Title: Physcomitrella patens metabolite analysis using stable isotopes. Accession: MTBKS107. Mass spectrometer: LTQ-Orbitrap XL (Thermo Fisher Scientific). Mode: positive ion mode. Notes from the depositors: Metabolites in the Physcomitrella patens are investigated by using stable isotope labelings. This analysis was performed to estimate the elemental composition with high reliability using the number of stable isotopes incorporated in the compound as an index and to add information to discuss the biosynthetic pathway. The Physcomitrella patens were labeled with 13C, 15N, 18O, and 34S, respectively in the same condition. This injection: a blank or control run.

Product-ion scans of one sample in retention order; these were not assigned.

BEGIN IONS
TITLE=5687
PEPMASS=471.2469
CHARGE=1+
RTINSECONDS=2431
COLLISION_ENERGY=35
456.024 3
453.412 5
452.659 2
450.001 3
447.842 20
447.100 10
445.952 4
435.202 2
430.022 100
425.181 4
415.354 2
413.219 4
408.082 2
384.144 7
373.802 2
313.232 3
308.356 3
243.086 4
229.141 4
218.020 68
194.973 2
176.871 7
END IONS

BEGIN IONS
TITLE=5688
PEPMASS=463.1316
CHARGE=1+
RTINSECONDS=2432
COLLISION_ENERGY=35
459.840 11
445.450 98
444.659 100
439.794 11
422.191 38
418.256 28
416.988 75
398.893 74
382.186 17
380.845 12
380.137 16
377.230 13
376.196 13
371.047 21
361.948 23
333.189 10
297.294 21
286.238 13
239.126 14
202.187 16
193.178 26
180.980 17
END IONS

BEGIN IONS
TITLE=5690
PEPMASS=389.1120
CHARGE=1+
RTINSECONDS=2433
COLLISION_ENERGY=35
372.148 4
371.134 21
370.426 11
369.334 2
347.246 2
345.113 2
344.206 4
343.099 13
341.857 3
327.157 2
326.322 3
325.107 10
309.143 2
307.186 3
296.921 100
268.102 2
223.036 4
166.922 7
149.054 9
137.047 2
135.180 2
133.151 2
END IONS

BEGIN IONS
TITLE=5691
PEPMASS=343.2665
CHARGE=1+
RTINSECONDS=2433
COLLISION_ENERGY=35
334.162 2
325.234 100
307.202 3
301.345 2
298.132 2
297.132 2
256.119 1
249.308 2
243.142 1
175.143 1
173.208 1
109.081 1
END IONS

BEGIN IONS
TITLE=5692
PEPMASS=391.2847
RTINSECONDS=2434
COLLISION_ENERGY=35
382.820 2
381.681 4
373.314 24
354.959 5
353.052 2
349.941 4
346.133 6
345.249 3
328.128 3
309.927 2
303.338 2
301.063 2
298.915 11
297.981 4
297.186 5
291.265 4
278.866 30
260.056 4
203.157 3
167.053 18
149.017 100
139.151 3
END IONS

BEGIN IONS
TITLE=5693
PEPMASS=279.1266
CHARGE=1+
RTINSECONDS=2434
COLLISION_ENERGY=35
263.014 41
261.288 24
252.992 18
243.306 7
239.130 3
237.014 7
235.027 100
233.073 3
225.178 4
221.087 39
211.129 3
209.081 10
207.079 20
204.956 12
201.145 5
195.194 3
193.023 88
179.190 3
167.112 6
155.178 3
149.036 7
109.104 3
END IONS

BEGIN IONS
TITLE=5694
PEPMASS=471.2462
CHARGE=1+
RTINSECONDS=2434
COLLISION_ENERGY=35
462.276 2
460.400 2
453.319 10
447.678 20
446.837 10
430.037 100
425.667 2
424.855 8
415.139 4
411.965 2
408.171 5
384.209 4
331.364 2
327.150 2
313.672 2
284.235 2
233.982 3
229.198 4
219.878 3
218.006 64
195.021 3
177.047 12
END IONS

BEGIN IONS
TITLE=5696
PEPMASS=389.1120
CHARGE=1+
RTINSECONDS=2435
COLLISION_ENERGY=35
372.106 5
371.025 27
369.965 3
353.015 3
352.263 3
344.140 3
343.119 8
342.153 3
328.793 2
326.283 3
325.048 10
308.855 2
307.373 2
296.912 100
285.307 2
281.062 2
269.085 3
267.101 2
223.172 6
167.000 6
149.092 8
135.124 3
END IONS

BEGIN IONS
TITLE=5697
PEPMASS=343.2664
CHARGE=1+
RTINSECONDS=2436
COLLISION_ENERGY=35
325.358 100
307.194 3
301.932 3
301.202 2
297.076 2
269.130 1
249.255 2
247.222 1
175.176 1
123.145 1
109.070 1
END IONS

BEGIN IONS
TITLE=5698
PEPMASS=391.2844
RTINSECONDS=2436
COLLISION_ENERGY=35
373.040 11
355.411 9
350.100 2
348.927 2
347.904 2
345.422 6
333.064 5
331.199 1
328.230 4
327.072 2
310.382 4
299.141 18
298.246 4
297.057 2
291.172 1
279.064 35
277.136 2
195.220 7
185.027 2
166.961 18
149.035 100
123.091 3
END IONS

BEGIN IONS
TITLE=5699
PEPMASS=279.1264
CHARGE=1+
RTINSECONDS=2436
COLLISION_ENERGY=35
265.064 3
263.073 56
261.238 33
252.968 25
243.144 7
238.857 7
237.078 7
235.061 94
224.837 5
220.960 50
210.977 5
208.991 14
207.131 26
204.886 15
201.153 6
195.073 4
193.110 100
166.998 3
149.082 6
137.026 3
123.067 5
109.110 3
END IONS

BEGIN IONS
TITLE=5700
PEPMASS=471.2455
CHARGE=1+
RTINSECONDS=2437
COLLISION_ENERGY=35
462.274 2
453.849 2
453.041 8
448.326 3
446.418 10
445.363 3
434.971 4
430.061 100
429.409 14
426.245 3
425.364 7
415.441 3
408.335 2
397.278 2
384.342 4
373.356 2
275.339 3
258.099 2
228.999 2
217.948 65
194.939 2
176.977 5
END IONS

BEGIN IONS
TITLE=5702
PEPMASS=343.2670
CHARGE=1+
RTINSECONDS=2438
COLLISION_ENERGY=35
333.844 2
326.358 21
325.281 100
324.245 14
309.269 2
308.294 1
307.160 5
302.803 1
301.772 2
300.809 6
299.106 6
298.155 3
297.177 8
295.159 1
283.264 1
281.216 3
279.099 2
247.223 1
239.058 1
109.115 2
END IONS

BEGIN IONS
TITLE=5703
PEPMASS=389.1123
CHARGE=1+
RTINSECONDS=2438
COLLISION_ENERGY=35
380.220 3
373.055 3
371.938 3
370.894 35
361.369 4
353.174 4
347.046 6
344.161 3
343.073 5
342.197 2
330.289 2
326.069 3
325.082 10
306.949 2
296.945 100
223.155 7
179.118 2
166.899 4
149.091 7
137.086 7
136.094 4
135.043 2
END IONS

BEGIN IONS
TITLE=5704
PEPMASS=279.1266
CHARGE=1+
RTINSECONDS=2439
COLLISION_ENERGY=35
275.927 3
263.187 44
261.294 31
253.009 25
243.295 6
236.857 13
235.087 100
233.164 3
223.197 3
221.039 49
219.245 4
210.982 4
209.031 13
207.086 18
204.829 14
203.130 2
201.165 10
193.115 92
179.124 6
166.991 8
149.145 8
109.124 5
END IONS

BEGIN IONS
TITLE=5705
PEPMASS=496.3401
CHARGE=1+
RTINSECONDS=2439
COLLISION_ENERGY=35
478.995 3
478.356 100
474.299 1
473.169 1
460.288 3
454.969 2
450.651 2
433.073 2
372.305 1
235.191 2
184.045 24
END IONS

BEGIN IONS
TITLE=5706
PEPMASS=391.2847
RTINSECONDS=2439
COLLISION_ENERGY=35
373.904 2
373.191 22
363.956 2
362.968 2
355.195 5
344.660 2
335.032 2
328.069 5
327.139 2
315.281 4
299.019 12
298.021 5
297.088 5
287.220 2
285.119 4
279.060 47
270.068 2
258.874 2
166.975 19
163.815 2
149.014 100
133.168 2
END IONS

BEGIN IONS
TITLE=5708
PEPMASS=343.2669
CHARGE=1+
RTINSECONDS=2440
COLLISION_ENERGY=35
333.356 1
327.147 1
326.211 19
325.287 100
312.984 1
307.101 4
301.986 3
300.848 7
299.191 4
297.020 11
295.251 1
284.116 1
281.254 2
279.170 4
249.240 1
225.201 1
137.141 2
109.111 3
END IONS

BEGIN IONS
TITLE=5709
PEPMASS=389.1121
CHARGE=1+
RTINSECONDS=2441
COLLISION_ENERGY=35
372.151 7
370.961 27
344.296 3
343.183 14
342.397 4
339.288 3
330.309 3
326.150 10
325.092 12
307.034 4
296.950 100
296.253 6
282.935 3
281.161 4
265.173 3
223.165 7
166.949 7
149.064 10
137.059 4
136.029 4
135.148 3
133.102 3
END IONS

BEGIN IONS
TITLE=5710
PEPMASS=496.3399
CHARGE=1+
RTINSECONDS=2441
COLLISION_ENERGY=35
478.380 100
468.323 2
461.423 2
454.767 2
450.947 2
449.704 1
440.934 1
437.359 1
433.310 2
368.953 2
323.713 1
314.307 1
184.177 29
END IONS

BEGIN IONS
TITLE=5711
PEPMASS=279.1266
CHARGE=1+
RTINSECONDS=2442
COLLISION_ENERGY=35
263.079 62
261.236 27
253.032 29
243.177 8
238.953 7
237.035 8
235.036 100
233.148 3
225.150 5
221.008 50
219.182 4
211.244 5
209.102 9
207.145 21
204.984 18
201.134 6
195.044 4
193.095 75
179.140 3
167.089 6
149.115 6
123.038 4
END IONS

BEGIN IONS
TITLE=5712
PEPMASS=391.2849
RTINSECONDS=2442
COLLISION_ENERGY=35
374.247 7
373.007 23
370.047 4
355.308 4
347.926 4
346.885 3
345.789 2
345.110 3
331.274 2
328.050 3
309.903 2
306.826 2
298.896 30
297.008 6
279.304 16
259.819 6
207.162 2
195.137 2
169.180 2
167.009 23
151.178 3
149.128 100
END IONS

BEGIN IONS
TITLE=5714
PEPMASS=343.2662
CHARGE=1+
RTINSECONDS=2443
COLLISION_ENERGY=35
327.199 2
326.302 18
325.144 100
313.124 1
307.293 3
306.312 1
302.949 1
301.974 2
300.902 4
299.054 4
298.223 2
297.128 7
283.254 1
281.030 3
279.145 2
171.164 1
164.970 1
END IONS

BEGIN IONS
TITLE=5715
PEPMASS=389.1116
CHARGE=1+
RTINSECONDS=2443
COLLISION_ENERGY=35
380.159 3
372.915 4
371.230 22
353.306 8
351.336 3
348.250 3
343.857 5
342.928 18
331.214 5
326.038 7
325.029 14
297.008 100
280.905 3
279.012 2
267.268 4
235.134 4
223.183 8
210.947 4
167.024 10
149.076 13
137.072 2
135.023 5
END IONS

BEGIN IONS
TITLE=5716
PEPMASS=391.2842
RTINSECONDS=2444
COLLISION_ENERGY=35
373.242 17
371.099 3
355.214 5
353.298 2
349.705 3
346.173 2
345.044 4
328.348 6
326.823 3
299.092 20
298.359 3
297.076 2
279.966 2
279.059 33
269.990 3
259.934 3
229.109 2
223.130 2
195.094 4
166.980 22
149.106 100
133.054 2
END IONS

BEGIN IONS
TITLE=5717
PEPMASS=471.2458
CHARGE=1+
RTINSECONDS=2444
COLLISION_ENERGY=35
462.007 2
453.266 6
447.723 19
446.653 6
444.992 3
434.930 2
430.136 100
429.482 13
426.880 2
425.213 9
415.250 2
408.098 3
407.243 3
384.171 8
373.216 2
368.980 2
313.193 3
299.736 3
270.216 3
217.914 66
194.969 2
177.037 10
END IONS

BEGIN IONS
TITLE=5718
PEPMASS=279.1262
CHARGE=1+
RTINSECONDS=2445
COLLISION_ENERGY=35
276.062 4
263.059 49
261.997 3
261.109 27
253.031 23
243.265 10
238.825 4
237.090 12
235.077 100
233.123 4
225.004 5
221.017 50
219.279 4
211.078 6
209.034 16
207.135 27
205.023 14
201.080 5
193.040 93
167.023 5
149.082 4
109.131 5
END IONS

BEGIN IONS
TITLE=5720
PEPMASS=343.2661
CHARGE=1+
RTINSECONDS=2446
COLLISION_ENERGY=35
327.118 2
326.242 23
325.309 100
324.340 17
313.055 2
307.163 3
302.813 2
301.154 8
299.032 5
298.008 3
297.009 11
284.998 1
283.921 1
282.809 2
281.108 2
279.236 3
249.316 1
239.248 1
203.234 1
137.121 2
END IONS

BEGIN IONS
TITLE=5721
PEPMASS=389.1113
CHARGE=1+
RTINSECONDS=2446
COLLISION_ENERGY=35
372.253 7
371.263 21
353.281 5
344.085 10
343.042 15
326.047 12
325.148 13
311.307 3
308.330 2
307.224 4
301.249 3
296.992 100
281.088 3
270.154 3
255.311 3
199.148 3
166.978 6
149.079 8
136.017 4
135.090 3
133.071 3
119.011 3
END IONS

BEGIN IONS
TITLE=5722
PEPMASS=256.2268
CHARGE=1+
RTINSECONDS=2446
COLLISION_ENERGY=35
254.110 1
247.155 3
235.818 1
221.203 100
214.939 3
211.125 1
203.202 72
198.033 2
183.206 7
179.227 8
175.127 1
169.162 5
157.163 4
155.131 3
153.138 2
151.103 4
147.104 3
143.135 4
129.161 1
125.059 6
121.056 7
107.065 1
END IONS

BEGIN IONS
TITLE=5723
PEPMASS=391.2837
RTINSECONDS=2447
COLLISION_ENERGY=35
382.157 2
374.032 2
373.179 19
360.079 2
356.335 3
355.145 3
350.037 2
348.288 2
342.061 3
333.388 2
328.054 3
327.121 2
299.034 23
298.044 7
297.006 3
279.054 36
263.143 2
253.048 2
231.266 2
166.950 16
164.965 3
149.091 100
END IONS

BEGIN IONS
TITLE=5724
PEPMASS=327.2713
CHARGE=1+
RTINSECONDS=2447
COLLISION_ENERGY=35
309.242 100
299.169 2
291.070 4
286.063 4
281.233 5
268.288 1
267.159 2
255.272 1
250.868 10
249.307 8
231.127 2
227.183 5
213.135 5
199.255 2
175.009 3
155.137 2
151.177 2
143.169 1
133.149 2
129.128 2
111.127 2
109.103 1
END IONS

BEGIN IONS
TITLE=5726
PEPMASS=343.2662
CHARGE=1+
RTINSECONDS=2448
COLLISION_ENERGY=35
327.241 2
326.240 19
325.303 100
324.367 14
313.061 4
308.317 2
307.188 4
301.871 2
300.841 8
299.071 5
298.151 3
297.111 12
282.213 2
281.006 6
279.193 3
239.114 2
212.114 1
173.174 1
137.150 1
123.150 2
END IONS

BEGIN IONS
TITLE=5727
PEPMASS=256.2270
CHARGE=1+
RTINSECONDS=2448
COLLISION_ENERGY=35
246.998 4
239.225 80
238.263 70
221.185 100
215.028 3
203.243 60
201.924 2
183.168 3
179.075 6
169.112 3
165.113 4
155.061 4
151.195 3
147.080 5
143.156 4
139.074 4
133.153 5
124.972 6
121.123 4
111.147 6
97.125 5
80.962 2
END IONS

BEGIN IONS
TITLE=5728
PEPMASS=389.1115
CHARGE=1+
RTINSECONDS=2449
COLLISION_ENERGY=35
379.989 3
371.125 42
357.015 3
352.999 4
344.035 5
342.984 17
330.198 3
329.268 3
325.963 4
324.940 16
310.919 4
307.073 7
296.939 100
285.278 3
230.220 3
229.158 3
223.145 7
166.964 7
149.007 16
137.084 3
135.974 3
133.161 3
END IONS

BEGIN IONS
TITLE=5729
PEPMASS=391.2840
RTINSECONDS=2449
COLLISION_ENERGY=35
382.321 3
374.178 4
373.394 8
372.783 8
355.251 2
348.099 2
334.937 2
333.261 2
328.127 5
298.968 14
296.817 6
279.090 28
274.309 2
272.192 2
260.707 14
259.953 13
230.046 2
179.137 2
168.951 2
167.075 20
149.057 100
131.113 2
END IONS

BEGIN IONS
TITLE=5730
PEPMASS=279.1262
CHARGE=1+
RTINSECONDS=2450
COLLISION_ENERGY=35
262.929 44
261.228 25
253.008 20
243.029 6
236.998 6
235.012 100
233.232 3
225.043 2
221.052 46
219.115 3
210.942 3
209.075 13
207.036 18
205.049 19
201.122 6
195.192 4
193.045 89
179.082 4
167.065 4
149.070 8
109.095 5
95.080 3
END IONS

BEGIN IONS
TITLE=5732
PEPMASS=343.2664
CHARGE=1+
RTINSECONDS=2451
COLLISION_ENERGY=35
333.762 1
326.304 21
325.263 100
313.121 2
307.280 4
302.890 1
301.718 2
300.771 7
299.048 6
297.980 3
297.069 12
284.336 1
282.138 1
280.904 4
279.099 3
249.295 2
239.130 1
169.179 1
123.123 2
111.120 2
109.056 2
END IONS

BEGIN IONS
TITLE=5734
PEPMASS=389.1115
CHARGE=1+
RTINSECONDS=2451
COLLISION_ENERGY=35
371.659 7
370.822 25
353.273 5
345.111 2
344.138 2
343.157 8
328.874 2
326.100 6
325.351 7
307.046 5
296.923 100
281.139 4
247.280 6
229.267 3
222.986 5
185.133 2
179.114 2
166.966 7
149.132 8
137.014 5
133.027 3
119.047 3
END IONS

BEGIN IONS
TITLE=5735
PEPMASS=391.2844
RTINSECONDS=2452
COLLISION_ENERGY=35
381.976 2
379.083 2
374.340 2
373.190 22
350.333 2
346.171 2
333.218 3
299.060 19
298.105 5
297.177 4
294.307 4
278.914 59
269.152 2
260.762 7
260.046 7
251.075 2
225.245 2
194.967 2
167.011 20
159.068 2
149.065 100
123.061 4
END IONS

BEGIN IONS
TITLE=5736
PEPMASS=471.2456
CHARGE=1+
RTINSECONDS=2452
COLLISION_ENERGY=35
453.109 10
447.941 11
447.067 11
445.860 3
430.694 2
429.970 100
426.168 2
425.402 5
424.682 5
415.206 3
384.144 5
373.415 2
367.369 2
331.168 3
308.156 2
289.809 2
261.767 2
243.166 2
229.165 3
219.849 2
218.012 74
177.073 10
END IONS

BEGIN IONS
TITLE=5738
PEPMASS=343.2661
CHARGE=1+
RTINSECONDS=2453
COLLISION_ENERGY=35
327.142 3
326.227 16
325.331 100
324.387 12
312.866 2
307.042 5
302.005 2
300.975 7
299.234 1
298.212 3
297.179 8
283.174 1
281.244 2
279.204 2
249.304 1
174.982 2
169.073 1
150.899 1
137.162 1
111.048 2
109.150 2
END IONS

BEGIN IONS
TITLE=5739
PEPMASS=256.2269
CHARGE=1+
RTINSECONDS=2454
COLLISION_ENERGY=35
239.238 81
238.218 67
235.785 2
226.766 2
221.167 100
220.012 2
215.001 3
214.203 3
203.234 60
182.878 2
169.171 7
165.101 3
156.922 4
155.198 3
151.098 3
147.171 4
141.086 3
135.157 2
133.164 3
123.142 5
111.021 6
97.123 6
END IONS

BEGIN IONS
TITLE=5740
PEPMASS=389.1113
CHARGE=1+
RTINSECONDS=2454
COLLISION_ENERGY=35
381.095 3
380.261 4
370.958 33
356.932 3
353.330 3
352.327 8
350.926 2
343.966 6
342.826 6
329.291 3
326.038 5
325.068 22
307.083 4
297.028 100
267.037 3
249.115 2
223.151 4
169.113 3
166.895 6
152.163 3
149.087 12
136.095 3
END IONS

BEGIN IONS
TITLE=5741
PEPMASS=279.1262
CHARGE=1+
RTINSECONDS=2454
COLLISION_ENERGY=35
265.094 3
263.001 66
261.193 23
258.187 5
253.003 21
243.220 7
239.104 3
237.129 9
235.154 100
225.050 3
221.155 53
209.023 18
207.137 24
205.055 14
203.045 3
201.104 8
193.100 86
178.932 3
167.058 5
165.192 3
149.105 8
135.166 3
END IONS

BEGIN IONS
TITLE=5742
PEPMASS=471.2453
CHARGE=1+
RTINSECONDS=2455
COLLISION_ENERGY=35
462.271 4
453.040 14
448.198 2
447.417 38
430.697 2
430.096 100
429.479 12
426.288 3
425.373 6
415.392 2
411.819 5
410.974 4
408.394 4
392.278 3
384.080 6
307.944 2
299.900 2
261.822 3
219.980 3
218.020 81
194.940 2
177.047 14
END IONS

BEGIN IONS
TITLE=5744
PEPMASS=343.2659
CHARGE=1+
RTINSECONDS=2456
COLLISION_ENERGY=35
327.232 2
326.255 21
325.292 100
324.382 19
311.100 1
307.211 5
302.832 1
300.844 5
299.194 3
298.242 4
297.091 10
284.724 1
281.256 3
279.122 2
269.031 1
247.311 1
239.060 2
229.140 1
175.215 2
172.994 1
137.153 1
123.124 2
END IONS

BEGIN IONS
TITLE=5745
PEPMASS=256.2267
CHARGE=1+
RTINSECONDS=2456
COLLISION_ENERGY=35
239.226 88
238.219 85
221.209 100
203.206 71
196.994 3
179.233 7
169.119 3
156.975 3
154.876 3
151.015 2
147.163 5
143.062 2
139.076 4
137.029 6
133.171 4
125.168 5
123.139 7
121.154 5
111.058 7
109.133 3
97.100 6
94.992 2
END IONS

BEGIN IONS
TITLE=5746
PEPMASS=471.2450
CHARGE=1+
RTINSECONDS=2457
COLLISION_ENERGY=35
453.207 8
448.019 14
447.321 10
434.768 3
429.975 100
425.673 3
424.874 5
415.371 3
412.004 3
408.282 5
390.130 3
384.122 10
368.274 2
305.745 2
298.759 4
261.901 2
243.136 2
228.992 6
220.041 2
218.009 53
194.974 2
176.988 8
END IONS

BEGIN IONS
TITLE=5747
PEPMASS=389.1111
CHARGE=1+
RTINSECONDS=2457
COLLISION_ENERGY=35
372.020 3
371.104 34
370.326 5
352.706 3
345.870 2
343.803 5
343.183 6
333.179 2
331.037 2
330.081 4
326.089 2
325.113 13
307.306 4
297.045 100
284.760 2
282.177 2
169.063 2
166.928 8
149.186 12
137.086 3
133.005 4
118.989 2
END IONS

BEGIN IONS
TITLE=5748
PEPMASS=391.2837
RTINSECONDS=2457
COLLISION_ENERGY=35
374.200 4
373.419 11
372.727 8
370.265 2
355.391 8
350.089 3
345.324 5
333.348 3
328.358 2
327.742 2
315.249 2
310.278 2
299.138 31
297.101 5
278.955 49
260.790 9
260.075 9
194.986 2
166.931 28
165.096 2
149.022 100
121.043 2
END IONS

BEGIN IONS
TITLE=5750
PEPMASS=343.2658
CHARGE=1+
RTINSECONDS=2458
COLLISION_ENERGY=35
326.333 22
325.290 100
324.248 13
312.859 1
308.255 2
307.262 4
301.960 3
301.091 6
299.133 4
298.314 3
297.056 12
295.326 1
287.307 1
281.238 3
278.844 2
269.193 1
267.284 1
175.119 2
173.218 1
171.031 1
109.031 2
END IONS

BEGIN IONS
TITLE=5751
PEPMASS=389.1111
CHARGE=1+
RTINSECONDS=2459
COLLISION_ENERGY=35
380.170 9
372.252 4
371.129 41
356.757 3
347.842 7
344.178 7
343.023 15
326.193 7
325.003 11
308.222 3
307.290 4
297.022 100
235.163 5
233.217 3
223.207 5
207.089 4
166.997 11
155.008 3
149.067 12
137.088 6
120.857 3
118.999 3
END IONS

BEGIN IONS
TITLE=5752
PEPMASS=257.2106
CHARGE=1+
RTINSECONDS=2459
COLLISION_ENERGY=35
244.757 3
240.130 33
239.035 100
237.076 4
236.253 2
229.190 3
225.243 2
216.044 11
213.226 8
211.170 6
203.058 2
201.050 2
200.249 2
199.185 14
197.108 12
195.156 5
193.199 2
187.154 8
185.137 5
173.145 6
163.018 4
141.154 4
END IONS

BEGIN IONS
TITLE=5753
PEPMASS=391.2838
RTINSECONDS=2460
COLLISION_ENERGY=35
373.264 25
370.366 6
363.146 4
355.087 2
349.992 3
345.933 3
344.895 6
333.200 3
327.652 2
303.244 2
299.003 22
298.055 5
296.957 2
293.227 2
291.135 3
289.170 3
278.965 39
274.261 3
167.068 22
166.130 2
155.126 2
149.049 100
END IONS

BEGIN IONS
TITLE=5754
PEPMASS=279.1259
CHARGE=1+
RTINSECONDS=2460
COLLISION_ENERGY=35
263.073 41
262.142 4
261.152 21
252.999 25
251.231 3
239.023 4
236.979 8
235.147 100
233.248 3
223.182 3
221.102 46
219.039 3
211.060 2
208.996 17
207.170 17
205.020 8
201.161 5
193.126 73
167.078 5
161.089 3
149.089 4
109.085 4
END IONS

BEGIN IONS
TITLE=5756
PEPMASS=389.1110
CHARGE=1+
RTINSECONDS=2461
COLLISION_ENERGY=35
372.209 5
371.109 24
370.274 10
353.040 4
352.138 2
345.237 3
344.056 4
342.986 9
342.326 2
341.355 2
326.058 2
325.157 11
309.180 2
307.167 3
296.957 100
281.085 4
267.193 2
225.120 2
223.033 5
166.846 8
149.091 10
135.110 6
END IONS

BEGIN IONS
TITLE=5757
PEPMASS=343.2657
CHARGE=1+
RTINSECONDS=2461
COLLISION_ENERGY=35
325.276 100
307.165 4
302.008 2
301.218 3
298.195 1
297.290 2
249.310 1
247.287 1
175.043 1
123.097 2
111.074 1
END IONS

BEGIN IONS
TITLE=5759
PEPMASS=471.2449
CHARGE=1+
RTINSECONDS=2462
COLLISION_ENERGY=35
453.196 7
445.142 2
443.246 2
434.976 2
432.172 2
429.958 100
426.123 2
425.264 4
415.367 2
408.295 3
384.017 6
317.743 1
297.870 2
286.103 2
284.223 2
243.152 2
234.021 2
229.152 4
220.037 2
217.932 57
195.080 3
176.935 11
END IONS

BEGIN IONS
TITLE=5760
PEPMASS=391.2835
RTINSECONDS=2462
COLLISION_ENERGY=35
382.463 5
374.120 4
373.146 22
370.433 3
356.313 2
350.099 4
346.003 3
345.172 2
333.256 2
328.159 4
314.970 2
298.901 21
297.907 3
297.112 3
282.976 3
279.065 34
260.759 25
256.313 2
205.260 2
167.108 32
149.049 100
113.114 2
END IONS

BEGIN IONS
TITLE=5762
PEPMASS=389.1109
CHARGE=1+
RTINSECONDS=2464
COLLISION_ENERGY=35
372.076 5
371.089 21
370.269 8
353.096 2
352.005 2
346.958 2
344.344 3
343.051 7
342.228 2
338.827 2
327.005 2
326.244 5
325.054 11
307.232 3
296.959 100
223.160 5
167.037 7
151.136 2
149.140 13
137.043 3
135.125 5
133.123 2
END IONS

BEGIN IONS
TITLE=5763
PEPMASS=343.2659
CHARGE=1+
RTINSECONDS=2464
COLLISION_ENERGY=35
334.010 1
325.310 100
307.244 4
298.229 2
297.361 1
283.227 1
247.094 1
175.181 1
137.055 1
123.067 1
END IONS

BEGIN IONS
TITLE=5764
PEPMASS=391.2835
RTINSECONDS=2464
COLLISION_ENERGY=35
374.003 3
373.119 17
370.301 5
362.833 2
355.315 4
350.058 2
346.157 2
345.156 2
333.347 5
327.337 4
298.939 13
298.212 5
297.097 3
279.119 37
270.031 4
261.099 2
259.229 3
190.924 2
166.923 21
152.946 2
149.018 100
115.130 2
END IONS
